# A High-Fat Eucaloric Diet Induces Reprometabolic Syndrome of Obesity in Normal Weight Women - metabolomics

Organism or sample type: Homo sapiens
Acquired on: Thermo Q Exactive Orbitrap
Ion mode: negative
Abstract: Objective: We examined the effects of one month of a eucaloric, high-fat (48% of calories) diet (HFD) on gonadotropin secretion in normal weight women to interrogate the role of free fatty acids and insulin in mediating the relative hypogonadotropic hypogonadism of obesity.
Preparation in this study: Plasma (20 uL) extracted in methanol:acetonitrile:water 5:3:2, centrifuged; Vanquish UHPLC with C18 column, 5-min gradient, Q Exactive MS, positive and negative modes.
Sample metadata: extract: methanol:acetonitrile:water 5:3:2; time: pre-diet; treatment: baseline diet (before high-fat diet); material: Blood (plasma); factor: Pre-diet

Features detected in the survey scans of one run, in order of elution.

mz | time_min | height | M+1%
790.535 | 3.09 | 8.4e4 | -
160.936 | 3.09 | 8.2e4 | -
449.364 | 3.09 | 7.6e4 | -
241.217 | 3.09 | 7.0e4 | -
599.545 | 3.11 | 1.1e5 | -
580.361 | 3.12 | 1.2e5 | -
201.957 | 3.12 | 1.2e5 | -
94.028 | 3.12 | 1.1e5 | -
613.560 | 3.12 | 9.8e4 | -
802.561 | 3.12 | 9.5e4 | -
168.077 | 3.12 | 7.2e4 | -
669.299 | 3.12 | 7.2e4 | -
882.529 | 3.13 | 7.5e4 | -
128.024 | 3.13 | 7.5e4 | -
66.016 | 3.13 | 7.3e4 | -
141.066 | 3.13 | 7.2e4 | -
425.364 | 3.13 | 2.5e5 | -
128.009 | 3.14 | 1.0e5 | -
217.120 | 3.14 | 9.2e4 | -
112.014 | 3.14 | 8.9e4 | -
212.077 | 3.14 | 7.7e4 | -
231.089 | 3.14 | 7.1e4 | -
131.009 | 3.14 | 2.5e5 | -
137.071 | 3.14 | 9.4e4 | -
216.052 | 3.14 | 7.2e4 | -
108.046 | 3.15 | 1.4e5 | -
112.998 | 3.15 | 1.3e5 | -
190.109 | 3.15 | 1.0e5 | -
151.025 | 3.15 | 9.2e4 | -
176.065 | 3.15 | 8.0e4 | -
206.076 | 3.16 | 6.6e4 | -
116.914 | 3.17 | 8.9e4 | -
599.545 | 3.17 | 8.2e4 | -
126.066 | 3.17 | 6.5e4 | -
417.323 | 3.18 | 1.3e5 | -
80.000 | 3.18 | 1.1e5 | -
551.363 | 3.18 | 9.1e4 | -
315.254 | 3.18 | 7.8e4 | -
174.933 | 3.18 | 7.6e4 | -
294.111 | 3.19 | 1.4e5 | -
309.122 | 3.19 | 1.4e5 | -
239.069 | 3.19 | 1.3e5 | -
163.098 | 3.19 | 1.3e5 | -
190.061 | 3.19 | 1.3e5 | -
306.122 | 3.19 | 1.2e5 | -
246.100 | 3.19 | 1.2e5 | -
236.069 | 3.19 | 1.1e5 | -
213.097 | 3.19 | 1.0e5 | -
139.014 | 3.19 | 7.6e4 | -
254.116 | 3.19 | 4.0e5 | -
451.325 | 3.19 | 6.6e4 | -
179.093 | 3.20 | 1.3e5 | -
280.095 | 3.20 | 9.4e4 | -
295.264 | 3.20 | 2.4e5 | -
256.095 | 3.20 | 1.4e5 | -
96.019 | 3.21 | 1.3e5 | -
254.080 | 3.21 | 8.8e4 | -
160.026 | 3.21 | 8.2e4 | -
277.184 | 3.21 | 6.1e4 | -
159.999 | 3.22 | 1.5e5 | -
187.037 | 3.22 | 1.3e5 | -
148.014 | 3.22 | 1.2e5 | -
127.014 | 3.22 | 1.1e5 | -
221.058 | 3.22 | 9.7e4 | -
248.080 | 3.22 | 9.6e4 | -
213.053 | 3.22 | 8.8e4 | -
128.009 | 3.22 | 7.7e4 | -
105.019 | 3.22 | 7.0e4 | -
160.087 | 3.23 | 1.2e5 | -
117.931 | 3.23 | 1.1e5 | -
176.065 | 3.23 | 1.0e5 | -
180.041 | 3.23 | 6.8e4 | -
115.039 | 3.24 | 1.1e5 | -
116.940 | 3.25 | 9.4e4 | -
378.294 | 3.25 | 8.8e4 | -
367.262 | 3.25 | 7.9e4 | -
521.391 | 3.25 | 5.9e4 | -
163.098 | 3.26 | 8.8e4 | -
116.923 | 3.26 | 3.8e5 | -
129.054 | 3.26 | 7.6e4 | -
185.027 | 3.26 | 7.1e4 | -
351.203 | 3.26 | 7.1e4 | -
882.529 | 3.26 | 6.6e4 | -
211.081 | 3.26 | 6.4e4 | -
802.561 | 3.26 | 5.7e4 | -
133.943 | 3.27 | 6.0e4 | -
717.528 | 3.28 | 8.6e4 | -
116.932 | 3.29 | 4.2e5 | -
116.934 | 3.29 | 1.5e5 | -
295.264 | 3.29 | 1.1e5 | -
294.111 | 3.29 | 1.1e5 | -
280.096 | 3.29 | 1.0e5 | -
295.143 | 3.29 | 8.4e4 | -
160.937 | 3.29 | 8.1e4 | -
209.083 | 3.29 | 7.6e4 | -
92.013 | 3.29 | 6.9e4 | -
173.057 | 3.30 | 3.8e5 | -
67.029 | 3.30 | 3.7e5 | -
291.112 | 3.30 | 2.5e5 | -
148.070 | 3.30 | 2.3e5 | -
123.066 | 3.30 | 2.2e5 | -
93.027 | 3.30 | 2.0e5 | -
253.096 | 3.30 | 1.9e5 | -
137.071 | 3.30 | 9.9e4 | -
124.058 | 3.30 | 9.0e4 | -
294.123 | 3.30 | 8.3e4 | -
155.045 | 3.30 | 7.8e4 | -
319.143 | 3.30 | 1.5e5 | -
213.097 | 3.30 | 8.9e4 | -
583.257 | 3.31 | 4.1e5 | 40
278.116 | 3.31 | 4.0e5 | -
293.127 | 3.31 | 3.4e5 | -
253.103 | 3.31 | 1.7e5 | -
318.122 | 3.31 | 1.5e5 | -
346.154 | 3.31 | 1.3e5 | -
344.138 | 3.31 | 1.2e5 | -
238.093 | 3.31 | 1.2e5 | -
207.088 | 3.31 | 1.1e5 | -
211.081 | 3.31 | 9.6e4 | -
238.110 | 3.31 | 9.2e4 | -
293.179 | 3.31 | 8.3e4 | -
139.061 | 3.31 | 7.9e4 | -
117.931 | 3.31 | 1.0e5 | -
159.941 | 3.31 | 7.5e4 | -
163.098 | 3.32 | 9.4e4 | -
84.021 | 3.32 | 1.4e5 | -
206.068 | 3.33 | 1.1e5 | -
236.069 | 3.33 | 9.5e4 | -
149.035 | 3.33 | 8.4e4 | -
101.034 | 3.34 | 9.3e4 | -
129.031 | 3.34 | 7.1e4 | -
129.054 | 3.35 | 7.4e4 | -
593.479 | 3.35 | 1.7e5 | -
232.084 | 3.35 | 1.6e5 | -
100.003 | 3.35 | 1.1e5 | -
83.000 | 3.35 | 8.2e4 | -
158.059 | 3.35 | 7.6e4 | -
323.138 | 3.36 | 9.3e4 | -
108.040 | 3.36 | 8.1e4 | -
186.086 | 3.36 | 7.5e4 | -
148.033 | 3.36 | 1.3e5 | -
103.016 | 3.36 | 1.2e5 | -
147.074 | 3.36 | 9.4e4 | -
225.053 | 3.36 | 8.7e4 | -
159.999 | 3.37 | 1.8e5 | -
107.046 | 3.37 | 8.5e4 | -
176.065 | 3.37 | 7.9e4 | -
117.931 | 3.37 | 7.5e4 | -
611.329 | 3.37 | 7.1e4 | -
71.012 | 3.38 | 9.3e4 | -
495.406 | 3.39 | 1.4e5 | -
175.081 | 3.39 | 9.4e4 | -
309.122 | 3.40 | 1.0e5 | -
137.939 | 3.40 | 8.6e4 | -
258.100 | 3.40 | 7.3e4 | -
137.046 | 3.40 | 3.4e5 | -
185.070 | 3.40 | 9.4e4 | -
242.116 | 3.41 | 2.9e5 | -
199.062 | 3.41 | 1.9e5 | -
268.096 | 3.41 | 1.5e5 | -
256.132 | 3.41 | 1.1e5 | -
330.122 | 3.41 | 9.7e4 | -
189.097 | 3.41 | 9.4e4 | -
289.096 | 3.41 | 8.0e4 | -
174.933 | 3.41 | 7.5e4 | -
292.107 | 3.41 | 7.3e4 | -
116.923 | 3.42 | 3.7e5 | -
250.085 | 3.42 | 3.0e5 | -
185.057 | 3.42 | 2.9e5 | -
305.127 | 3.42 | 2.6e5 | -
181.051 | 3.42 | 2.5e5 | -
267.111 | 3.42 | 2.1e5 | -
249.089 | 3.42 | 2.1e5 | -
222.078 | 3.42 | 2.0e5 | -
214.084 | 3.42 | 2.0e5 | -
119.048 | 3.42 | 1.9e5 | -
268.132 | 3.42 | 1.8e5 | -
226.073 | 3.42 | 1.7e5 | -
332.138 | 3.42 | 1.6e5 | -
290.116 | 3.42 | 1.6e5 | -
149.009 | 3.42 | 1.5e5 | -
317.127 | 3.42 | 1.3e5 | -
294.111 | 3.42 | 9.6e4 | -
340.203 | 3.42 | 8.2e4 | -
271.095 | 3.42 | 7.4e4 | -
187.081 | 3.42 | 3.0e5 | -
176.057 | 3.42 | 3.0e5 | -
241.121 | 3.42 | 2.6e5 | -
214.092 | 3.42 | 2.1e5 | -
212.069 | 3.42 | 1.7e5 | -
229.120 | 3.42 | 1.6e5 | -
137.082 | 3.42 | 1.5e5 | -
285.083 | 3.42 | 9.9e4 | -
280.095 | 3.42 | 9.1e4 | -
139.061 | 3.42 | 8.8e4 | -
66.016 | 3.42 | 7.7e4 | -
116.923 | 3.43 | 3.6e5 | -
164.057 | 3.43 | 1.7e5 | -
213.097 | 3.43 | 8.7e4 | -
82.016 | 3.43 | 1.4e5 | -
151.070 | 3.43 | 8.7e4 | -
351.252 | 3.44 | 1.4e5 | -
236.069 | 3.44 | 1.3e5 | -
99.990 | 3.44 | 1.1e5 | -
159.041 | 3.44 | 1.1e5 | -
217.120 | 3.44 | 1.1e5 | -
166.025 | 3.44 | 9.5e4 | -
379.252 | 3.44 | 3.5e5 | -
567.536 | 3.44 | 2.7e5 | -
534.355 | 3.45 | 7.9e4 | -
175.073 | 3.46 | 8.6e4 | -
160.937 | 3.46 | 7.3e4 | -
176.065 | 3.46 | 7.3e4 | -
101.034 | 3.46 | 6.7e4 | -
72.992 | 3.46 | 1.9e5 | -
473.385 | 3.46 | 7.5e4 | -
192.088 | 3.47 | 1.2e5 | -
153.030 | 3.47 | 6.4e4 | -
280.132 | 3.48 | 2.3e5 | -
277.096 | 3.48 | 1.5e5 | -
346.153 | 3.48 | 1.1e5 | -
330.122 | 3.48 | 1.1e5 | -
256.132 | 3.48 | 9.9e4 | -
189.097 | 3.48 | 9.3e4 | -
688.582 | 3.48 | 8.2e4 | -
294.122 | 3.48 | 8.2e4 | -
113.071 | 3.48 | 8.0e4 | -
207.088 | 3.48 | 7.4e4 | -
299.099 | 3.48 | 7.2e4 | -
107.046 | 3.48 | 7.0e4 | -
135.038 | 3.48 | 1.3e5 | -
213.097 | 3.48 | 6.3e4 | -
228.108 | 3.49 | 6.5e4 | -
768.546 | 3.50 | 1.1e5 | -
160.087 | 3.50 | 9.8e4 | -
611.384 | 3.51 | 1.1e5 | -
197.066 | 3.51 | 7.7e4 | -
453.271 | 3.51 | 6.4e4 | -
123.019 | 3.52 | 4.2e5 | -
172.026 | 3.52 | 2.9e5 | -
189.041 | 3.52 | 2.1e5 | -
227.068 | 3.52 | 2.1e5 | -
149.009 | 3.52 | 1.9e5 | -
126.030 | 3.52 | 1.7e5 | -
82.016 | 3.52 | 1.6e5 | -
148.033 | 3.52 | 1.3e5 | -
171.041 | 3.52 | 1.2e5 | -
99.990 | 3.52 | 1.1e5 | -
149.035 | 3.52 | 9.8e4 | -
174.030 | 3.52 | 7.8e4 | -
152.045 | 3.52 | 2.4e5 | -
215.068 | 3.52 | 2.1e5 | -
213.053 | 3.52 | 2.1e5 | -
201.052 | 3.52 | 1.2e5 | -
200.077 | 3.52 | 8.8e4 | -
100.039 | 3.54 | 2.2e5 | -
71.012 | 3.54 | 1.1e5 | -
229.048 | 3.54 | 1.0e5 | -
162.086 | 3.54 | 9.1e4 | -
192.052 | 3.54 | 8.0e4 | -
214.037 | 3.54 | 8.0e4 | -
147.038 | 3.54 | 6.8e4 | -
220.084 | 3.54 | 6.1e4 | -
116.923 | 3.54 | 3.9e5 | -
106.069 | 3.54 | 1.8e5 | -
108.046 | 3.54 | 1.6e5 | -
294.111 | 3.54 | 1.0e5 | -
106.011 | 3.55 | 1.4e5 | -
154.025 | 3.55 | 9.6e4 | -
197.057 | 3.55 | 4.0e5 | -
121.027 | 3.55 | 4.0e5 | -
80.000 | 3.55 | 3.6e5 | -
158.035 | 3.55 | 3.1e5 | -
79.029 | 3.55 | 2.9e5 | -
142.015 | 3.55 | 2.8e5 | -
130.027 | 3.55 | 2.3e5 | -
109.998 | 3.55 | 1.8e5 | -
77.013 | 3.55 | 1.8e5 | -
183.042 | 3.55 | 1.7e5 | -
167.035 | 3.55 | 1.6e5 | -
239.069 | 3.55 | 1.5e5 | -
109.014 | 3.55 | 1.4e5 | -
128.012 | 3.55 | 1.4e5 | -
129.019 | 3.55 | 1.4e5 | -
225.053 | 3.55 | 1.3e5 | -
169.015 | 3.55 | 1.1e5 | -
98.011 | 3.55 | 1.1e5 | -
160.038 | 3.55 | 9.9e4 | -
188.021 | 3.55 | 9.5e4 | -
210.042 | 3.55 | 9.2e4 | -
211.037 | 3.55 | 8.9e4 | -
207.088 | 3.55 | 8.1e4 | -
94.011 | 3.55 | 7.7e4 | -
238.092 | 3.55 | 7.1e4 | -
144.922 | 3.55 | 6.5e4 | -
139.061 | 3.57 | 7.7e4 | -
85.003 | 3.57 | 3.5e5 | -
259.095 | 3.57 | 8.3e4 | -
217.120 | 3.57 | 8.2e4 | -
175.081 | 3.57 | 7.5e4 | -
194.047 | 3.58 | 1.2e5 | -
129.032 | 3.58 | 9.6e4 | -
114.008 | 3.58 | 1.8e5 | -
254.080 | 3.58 | 1.0e5 | -
206.076 | 3.58 | 8.0e4 | -
346.154 | 3.58 | 7.9e4 | -
248.080 | 3.60 | 8.1e4 | -
256.236 | 3.60 | 8.7e4 | -
125.928 | 3.60 | 6.4e4 | -
221.121 | 3.61 | 8.9e4 | -
224.069 | 3.61 | 1.6e5 | -
137.071 | 3.61 | 1.0e5 | -
163.098 | 3.61 | 8.8e4 | -
280.095 | 3.61 | 8.0e4 | -
359.149 | 3.61 | 7.5e4 | -
150.049 | 3.61 | 6.9e4 | -
165.041 | 3.62 | 2.8e5 | -
151.025 | 3.62 | 2.5e5 | -
190.036 | 3.62 | 2.1e5 | -
162.030 | 3.62 | 2.1e5 | -
148.033 | 3.62 | 1.7e5 | -
140.009 | 3.62 | 1.6e5 | -
96.019 | 3.62 | 1.6e5 | -
206.068 | 3.62 | 9.3e4 | -
162.041 | 3.62 | 2.8e5 | -
141.029 | 3.62 | 1.3e5 | -
166.025 | 3.62 | 8.2e4 | -
180.041 | 3.62 | 8.2e4 | -
197.046 | 3.62 | 6.9e4 | -
179.057 | 3.63 | 2.5e5 | -
148.025 | 3.63 | 1.7e5 | -
216.052 | 3.63 | 1.3e5 | -
200.057 | 3.64 | 4.0e5 | -
96.008 | 3.64 | 3.1e5 | -
318.122 | 3.64 | 1.3e5 | -
154.025 | 3.64 | 9.3e4 | -
80.000 | 3.65 | 4.2e5 | -
136.014 | 3.65 | 4.1e5 | -
98.035 | 3.65 | 3.4e5 | -
121.014 | 3.65 | 3.3e5 | -
121.998 | 3.65 | 3.1e5 | -
177.041 | 3.65 | 2.8e5 | -
167.020 | 3.65 | 2.3e5 | -
161.009 | 3.65 | 1.8e5 | -
98.011 | 3.65 | 1.7e5 | -
79.016 | 3.65 | 1.5e5 | -
139.025 | 3.65 | 1.5e5 | -
127.014 | 3.65 | 1.4e5 | -
105.019 | 3.65 | 1.3e5 | -
99.990 | 3.65 | 1.3e5 | -
188.021 | 3.65 | 1.2e5 | -
179.020 | 3.65 | 1.1e5 | -
139.014 | 3.65 | 1.1e5 | -
112.014 | 3.65 | 1.0e5 | -
176.021 | 3.65 | 1.0e5 | -
109.014 | 3.65 | 1.0e5 | -
192.052 | 3.65 | 9.6e4 | -
152.009 | 3.65 | 9.5e4 | -
137.993 | 3.65 | 9.5e4 | -
158.059 | 3.65 | 9.1e4 | -
137.009 | 3.65 | 9.0e4 | -
105.008 | 3.65 | 7.9e4 | -
160.038 | 3.65 | 7.0e4 | -
212.057 | 3.65 | 2.2e5 | -
140.024 | 3.65 | 1.5e5 | -
124.998 | 3.65 | 1.3e5 | -
114.948 | 3.65 | 9.0e4 | -
152.082 | 3.65 | 8.9e4 | -
296.127 | 3.65 | 8.0e4 | -
208.062 | 3.66 | 1.7e5 | -
263.105 | 3.66 | 1.2e5 | -
174.030 | 3.66 | 1.1e5 | -
194.046 | 3.66 | 9.2e4 | -
105.027 | 3.66 | 8.2e4 | -
114.008 | 3.67 | 2.3e5 | -
128.009 | 3.67 | 9.3e4 | -
248.069 | 3.67 | 7.7e4 | -
66.016 | 3.67 | 7.9e4 | -
151.070 | 3.68 | 5.9e4 | -
171.030 | 3.69 | 3.3e5 | -
198.042 | 3.69 | 3.2e5 | -
133.998 | 3.69 | 3.0e5 | -
148.014 | 3.69 | 2.8e5 | -
160.025 | 3.69 | 2.7e5 | -
175.025 | 3.69 | 2.5e5 | -
157.015 | 3.69 | 2.4e5 | -
185.046 | 3.69 | 2.3e5 | -
144.030 | 3.69 | 2.2e5 | -
132.030 | 3.69 | 2.2e5 | -
184.026 | 3.69 | 2.1e5 | -
202.036 | 3.69 | 1.9e5 | -
195.042 | 3.69 | 1.7e5 | -
204.052 | 3.69 | 1.6e5 | -
183.030 | 3.69 | 1.6e5 | -
199.037 | 3.69 | 1.4e5 | -
187.025 | 3.69 | 1.4e5 | -
128.011 | 3.69 | 1.4e5 | -
225.053 | 3.69 | 1.2e5 | -
129.032 | 3.69 | 1.1e5 | -
211.037 | 3.69 | 1.1e5 | -
